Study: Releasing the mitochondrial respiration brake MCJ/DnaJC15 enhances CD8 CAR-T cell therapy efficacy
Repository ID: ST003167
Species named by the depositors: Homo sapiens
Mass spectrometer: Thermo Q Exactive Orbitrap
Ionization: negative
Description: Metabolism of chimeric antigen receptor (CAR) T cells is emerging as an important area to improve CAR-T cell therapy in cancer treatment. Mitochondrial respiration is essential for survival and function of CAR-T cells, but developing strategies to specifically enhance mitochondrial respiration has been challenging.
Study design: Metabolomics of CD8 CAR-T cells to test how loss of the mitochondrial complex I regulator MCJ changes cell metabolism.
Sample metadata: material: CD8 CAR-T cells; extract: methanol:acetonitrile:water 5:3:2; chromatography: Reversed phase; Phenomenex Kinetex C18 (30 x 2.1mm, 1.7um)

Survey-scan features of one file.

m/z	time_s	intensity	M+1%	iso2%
330.801	13	2.4e5	-	-
388.760	13	1.1e5	-	-
552.682	13	8.8e4	-	-
390.757	13	8.4e4	-	-
386.763	13	7.5e4	-	-
530.701	13	7.0e4	-	-
376.809	13	5.9e4	-	-
436.765	13	4.6e4	-	-
318.851	13	4.4e4	-	-
378.807	13	3.4e4	-	-
284.916	13	2.8e4	-	-
268.801	13	1.8e6	-	-
270.798	13	1.2e6	-	-
266.804	13	1.1e6	-	-
234.868	13	8.5e5	-	-
150.886	13	6.7e5	-	-
152.883	13	6.3e5	-	-
236.866	13	5.7e5	-	-
294.824	13	5.2e5	-	-
292.827	13	5.0e5	-	-
352.783	13	4.7e5	-	-
272.795	13	4.0e5	-	-
350.786	13	3.9e5	-	-
410.742	13	2.9e5	-	-
326.759	13	2.7e5	-	-
468.700	13	2.6e5	-	-
296.821	13	2.5e5	-	-
328.757	13	2.2e5	-	-
354.780	13	2.1e5	-	-
470.698	13	2.1e5	-	-
412.739	13	1.8e5	-	-
502.633	13	1.8e5	-	-
408.745	13	1.7e5	-	-
444.674	13	1.7e5	-	-
528.656	13	1.6e5	-	-
560.591	13	1.5e5	-	-
526.659	13	1.5e5	-	-
504.630	13	1.4e5	-	-
442.677	13	1.4e5	-	-
446.671	13	1.3e5	-	-
466.703	13	1.3e5	-	-
500.636	13	1.2e5	-	-
324.762	13	1.2e5	-	-
384.718	13	1.1e5	-	-
386.715	13	9.9e4	-	-
330.754	13	9.5e4	-	-
558.594	13	9.3e4	-	-
472.695	13	8.8e4	-	-
238.863	13	8.6e4	-	-
584.617	13	7.5e4	-	-
568.625	13	7.3e4	-	-
494.724	13	7.1e4	-	-
434.768	13	6.4e4	-	-
564.585	13	6.3e4	-	-
274.792	13	6.2e4	-	-
510.666	13	5.9e4	-	-
414.736	13	5.8e4	-	-
550.638	13	5.6e4	-	-
548.641	13	5.1e4	-	-
356.777	13	4.8e4	-	-
492.727	13	3.9e4	-	-
450.711	13	3.4e4	-	-
316.872	13	3.1e4	-	-
476.732	13	3.0e4	-	-
314.893	13	1.8e4	-	-
94.924	14	9.1e6	-	-
102.955	14	3.2e6	1	40
278.830	14	6.9e5	-	-
210.842	14	6.4e5	-	-
116.971	14	6.3e5	-	-
276.833	14	5.0e5	-	-
208.845	14	4.8e5	-	-
218.874	14	4.1e5	-	-
220.871	14	4.0e5	-	-
212.839	14	3.0e5	-	-
280.827	14	2.9e5	-	-
292.845	14	1.6e5	-	-
300.877	14	1.6e5	-	-
304.853	14	1.4e5	-	-
290.848	14	1.2e5	-	-
360.815	14	1.1e5	-	-
362.812	14	1.1e5	-	-
232.889	14	8.3e4	-	-
294.842	14	7.8e4	-	-
346.817	14	7.1e4	-	-
282.824	14	6.7e4	-	-
420.771	14	6.6e4	-	-
360.832	14	6.5e4	-	-
338.785	14	6.1e4	-	-
222.915	14	5.6e4	-	-
418.773	14	5.3e4	-	-
452.706	14	5.3e4	-	-
478.729	14	5.3e4	-	-
344.820	14	5.1e4	-	-
464.732	14	4.9e4	-	-
462.735	14	4.6e4	-	-
334.792	14	4.6e4	-	-
358.835	14	4.2e4	-	-
570.620	14	3.9e4	-	-
284.775	14	3.7e4	-	-
404.776	14	3.7e4	-	-
422.768	14	3.5e4	-	-
364.809	14	3.3e4	-	-
438.848	14	2.9e4	-	-
306.850	14	2.4e4	-	-
386.856	14	1.7e4	-	-
215.032	14	3.7e6	6	32
216.098	14	7.6e5	8	-
244.897	14	5.0e5	-	-
179.055	14	4.8e5	6	-
288.859	14	3.6e5	-	-
228.902	14	3.6e5	-	-
286.862	14	3.5e5	-	-
118.968	14	2.2e5	-	-
160.914	14	2.1e5	-	-
230.900	14	2.1e5	-	-
302.856	14	2.0e5	-	-
71.012	14	1.8e5	-	-
246.894	14	1.8e5	-	-
296.890	14	1.8e5	-	-
170.943	14	1.7e5	-	-
310.906	14	1.5e5	-	-
302.874	14	1.5e5	-	-
119.034	14	1.3e5	-	-
162.911	14	1.3e5	-	-
242.918	14	1.2e5	-	-
222.868	14	1.2e5	-	-
290.856	14	1.1e5	-	-
161.044	14	1.1e5	-	-
312.903	14	9.8e4	-	-
118.050	14	9.4e4	-	-
244.915	14	9.0e4	-	-
370.844	14	8.4e4	-	-
225.061	14	8.2e4	-	-
417.155	14	7.8e4	-	-
143.034	14	7.5e4	-	-
378.893	14	6.2e4	-	-
181.071	14	5.7e4	-	-
370.861	14	5.6e4	-	-
368.864	14	5.3e4	-	-
356.846	14	5.1e4	-	-
530.879	14	5.1e4	-	-
314.882	14	5.0e4	-	-
304.871	14	4.9e4	-	-
526.884	14	4.8e4	-	-
108.901	14	4.7e4	-	-
85.028	14	4.6e4	-	-
124.006	14	4.6e4	-	-
354.849	14	4.6e4	-	-
131.034	14	4.3e4	-	-
586.841	14	4.1e4	-	-
428.803	14	4.0e4	-	-
538.910	14	4.0e4	-	-
357.002	14	3.6e4	-	-
488.757	14	3.6e4	-	-
414.805	14	3.5e4	-	-
436.852	14	3.5e4	-	-
198.088	14	3.4e4	-	-
174.930	14	3.2e4	-	-
176.009	14	3.2e4	-	-
110.898	14	3.2e4	-	-
104.034	14	3.0e4	-	-
217.047	14	2.9e4	-	-
446.881	14	2.8e4	-	-
644.800	14	2.7e4	-	-
127.050	14	2.6e4	-	-
186.956	14	2.5e4	-	-
494.811	14	2.3e4	-	-
237.091	15	1.3e7	9	4
295.050	15	3.6e6	8	37
305.079	15	1.2e6	10	5
164.956	15	5.4e5	-	-
145.061	15	3.7e5	6	-
353.009	15	3.1e5	10	67
497.172	15	2.8e5	19	-
238.931	15	2.3e5	-	-
412.964	15	2.1e5	12	29
410.967	15	1.9e5	-	-
101.023	15	1.7e5	-	-
312.885	15	1.7e5	-	-
252.947	15	1.7e5	-	-
470.923	15	1.5e5	-	-
363.038	15	1.4e5	-	-
298.887	15	1.3e5	-	-
320.935	15	1.2e5	-	-
420.996	15	1.2e5	-	-
431.025	15	1.1e5	-	-
306.919	15	1.1e5	-	-
468.926	15	1.1e5	-	-
186.938	15	1.0e5	-	-
203.020	15	9.5e4	-	-
422.993	15	8.9e4	-	-
274.058	15	8.8e4	-	-
240.928	15	8.4e4	-	-
238.089	15	8.2e4	-	-
480.952	15	7.9e4	-	-
176.909	15	7.7e4	-	-
472.920	15	7.7e4	-	-
528.882	15	7.6e4	-	-
488.984	15	7.5e4	-	-
